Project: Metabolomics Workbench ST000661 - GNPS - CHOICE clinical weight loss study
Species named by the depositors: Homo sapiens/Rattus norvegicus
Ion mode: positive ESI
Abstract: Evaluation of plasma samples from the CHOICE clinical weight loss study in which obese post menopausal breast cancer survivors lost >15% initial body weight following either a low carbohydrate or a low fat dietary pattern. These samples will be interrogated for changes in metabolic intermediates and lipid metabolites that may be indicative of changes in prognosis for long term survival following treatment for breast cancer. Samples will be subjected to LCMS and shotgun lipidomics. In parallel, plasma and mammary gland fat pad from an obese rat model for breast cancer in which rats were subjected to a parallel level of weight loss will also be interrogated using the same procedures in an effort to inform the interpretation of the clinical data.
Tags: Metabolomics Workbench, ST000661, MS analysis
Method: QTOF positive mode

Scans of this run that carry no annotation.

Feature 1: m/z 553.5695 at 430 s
252.2690 / 4.03; 253.2704 / 4.16; 264.2690 / 43.02; 265.2727 / 46.83; 282.2782 / 5.80; 283.2817 / 6.24; 505.5178 / 3.46; 517.5172 / 8.97
535.5268 / 100.00

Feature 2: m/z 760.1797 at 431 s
184.0747 / 100.00; 185.0788 / 6.07; 355.0706 / 2.80

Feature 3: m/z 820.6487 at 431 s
184.0730 / 24.41; 761.5355 / 3.18; 762.5982 / 100.00

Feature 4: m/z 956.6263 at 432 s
184.0729 / 11.49; 762.5968 / 100.00; 956.6291 / 21.14

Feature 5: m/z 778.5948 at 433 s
389.3065 / 21.06; 390.2769 / 10.73; 579.5336 / 14.35; 637.5558 / 100.00; 720.5507 / 4.69

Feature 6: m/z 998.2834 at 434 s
184.0737 / 2.17; 221.0838 / 1.10; 223.0642 / 1.39; 266.9991 / 3.22; 281.0519 / 7.18; 297.0822 / 1.87; 341.0184 / 8.21; 355.0706 / 25.12
371.1011 / 24.66; 415.0356 / 1.45; 429.0880 / 17.92; 445.1205 / 15.58; 503.1067 / 8.84; 519.1397 / 3.02; 838.6292 / 3.06; 947.2164 / 1.28
963.2542 / 12.35; 998.2873 / 100.00

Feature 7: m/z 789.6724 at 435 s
86.0987 / 2.03; 125.0007 / 4.90; 184.0744 / 100.00; 185.0769 / 29.49; 787.1118 / 9.80

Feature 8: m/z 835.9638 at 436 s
125.0012 / 4.97; 184.0740 / 100.00; 185.0767 / 7.57; 650.5880 / 4.13; 651.5887 / 8.43; 652.5922 / 34.04; 775.5801 / 7.60; 776.5805 / 58.45
810.6035 / 3.28; 832.9810 / 4.37

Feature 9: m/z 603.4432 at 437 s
603.0552 / 18.97; 603.2839 / 18.98; 603.3090 / 23.73; 603.3359 / 9.49; 603.4901 / 4.75; 603.5256 / 100.00; 603.5673 / 14.23

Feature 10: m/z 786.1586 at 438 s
125.0010 / 3.49; 184.0740 / 100.00; 579.5377 / 3.46; 580.5419 / 3.62; 767.6467 / 4.95; 783.1550 / 3.85

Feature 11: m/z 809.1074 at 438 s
146.9877 / 2.49; 184.0753 / 81.52; 421.1169 / 16.84; 624.5845 / 5.12; 625.5702 / 20.53; 725.4991 / 16.58; 749.5639 / 49.33; 784.5755 / 25.85
809.0966 / 100.00

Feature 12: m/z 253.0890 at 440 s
59.0652 / 38.79; 88.9390 / 2.84; 114.9541 / 2.64; 116.9692 / 76.32; 134.9797 / 6.90; 152.9892 / 3.86; 195.0355 / 100.00; 253.0903 / 8.61
